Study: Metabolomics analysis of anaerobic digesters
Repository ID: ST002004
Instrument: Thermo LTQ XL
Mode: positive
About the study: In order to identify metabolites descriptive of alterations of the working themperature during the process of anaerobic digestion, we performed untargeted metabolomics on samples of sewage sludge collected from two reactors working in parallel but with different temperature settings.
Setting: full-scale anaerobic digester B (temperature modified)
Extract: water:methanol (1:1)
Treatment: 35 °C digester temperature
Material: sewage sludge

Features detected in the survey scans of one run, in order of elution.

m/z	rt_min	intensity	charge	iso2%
200.012	14.72	1.4e4	-	-
165.109	14.74	3.6e5	-	-
218.996	14.74	5.0e4	-	-
474.974	14.74	3.6e4	-	-
358.012	14.74	3.3e4	-	-
114.091	14.74	2.1e4	-	-
98.000	14.74	1.1e4	-	-
180.978	14.75	2.1e5	-	-
338.967	14.75	7.8e4	-	-
192.141	14.75	6.9e4	-	-
183.047	14.75	4.1e4	-	-
202.027	14.75	2.9e4	-	-
202.019	14.75	2.7e4	-	-
81.520	14.75	2.6e4	-	-
286.121	14.75	1.6e4	-	-
139.986	14.75	1.0e4	-	-
523.302	14.75	8.3e3	-	-
182.031	14.77	3.5e4	-	-
260.044	14.78	1.7e5	1	-
316.001	14.78	6.6e4	-	-
198.950	14.78	2.1e4	-	-
204.141	14.78	1.8e4	-	-
208.557	14.78	1.4e4	-	-
239.106	14.78	1.3e4	-	-
139.989	14.78	1.2e4	-	-
260.957	14.78	1.2e4	-	-
259.060	14.78	1.2e4	-	-
155.154	14.78	9.3e3	-	-
287.116	14.80	8.8e4	1	-
77.071	14.80	1.6e4	-	-
576.565	14.80	1.5e4	-	-
212.086	14.81	1.3e4	-	-
158.001	14.81	1.2e4	-	-
66.149	14.81	1.1e4	-	-
257.967	14.83	2.1e4	-	-
325.073	14.83	1.6e4	-	-
320.523	14.83	1.5e4	-	-
98.965	14.83	1.1e4	-	-
79.991	14.83	9.0e3	-	-
377.007	14.84	4.2e4	-	-
317.989	14.84	3.3e4	-	-
200.032	14.84	2.2e4	-	-
139.991	14.84	1.4e4	-	-
200.945	14.84	1.1e4	-	-
102.033	14.86	1.6e4	-	-
139.991	14.86	1.2e4	-	-
200.005	14.86	1.1e4	-	-
98.975	14.87	4.2e4	-	-
256.939	14.87	2.4e4	-	-
585.369	14.87	2.1e4	-	-
59.061	14.87	2.0e4	-	-
146.980	14.87	1.3e4	-	-
158.982	14.89	2.2e4	-	-
164.140	14.89	1.5e4	-	-
365.970	14.89	1.0e4	-	-
307.488	14.90	2.1e4	-	-
496.956	14.90	1.5e4	-	-
302.305	14.90	9.6e3	-	-
200.019	14.91	5.7e4	-	-
98.975	14.91	5.0e4	-	-
286.107	14.91	1.5e4	-	-
219.014	14.91	1.4e4	-	-
98.965	14.91	9.4e3	-	-
223.010	14.93	1.9e4	-	-
147.112	14.93	1.5e4	-	-
326.067	14.93	1.1e4	-	-
198.483	14.93	1.0e4	-	-
256.973	14.94	8.2e4	-	-
166.114	14.94	2.1e4	-	-
259.060	14.94	1.6e4	-	-
197.955	14.94	1.4e4	-	-
200.063	14.94	1.2e4	-	-
194.657	14.94	1.0e4	-	-
309.098	14.94	9.6e3	-	-
386.483	14.94	9.3e3	-	-
287.116	14.96	1.0e5	-	-
414.321	14.96	1.2e4	-	-
164.099	14.97	1.9e4	-	-
118.086	14.97	1.8e4	-	-
164.119	14.97	1.6e4	-	-
164.123	14.97	8.7e3	-	-
158.012	14.99	3.6e5	-	-
123.091	14.99	3.5e5	-	-
74.096	14.99	1.5e5	-	-
104.107	14.99	1.3e4	-	-
208.557	14.99	1.2e4	-	-
436.944	14.99	1.0e4	-	-
523.302	14.99	9.4e3	-	-
256.951	15.00	2.0e4	-	-
305.087	15.00	1.2e4	-	-
164.106	15.02	5.3e4	-	-
158.985	15.02	2.7e4	-	-
200.013	15.02	1.7e4	-	-
151.096	15.03	1.7e4	-	-
146.094	15.03	1.7e4	-	-
123.091	15.05	3.0e5	-	-
222.026	15.05	1.5e4	-	-
185.021	15.05	1.3e4	-	-
164.120	15.05	1.3e4	-	-
96.921	15.05	1.3e4	-	-
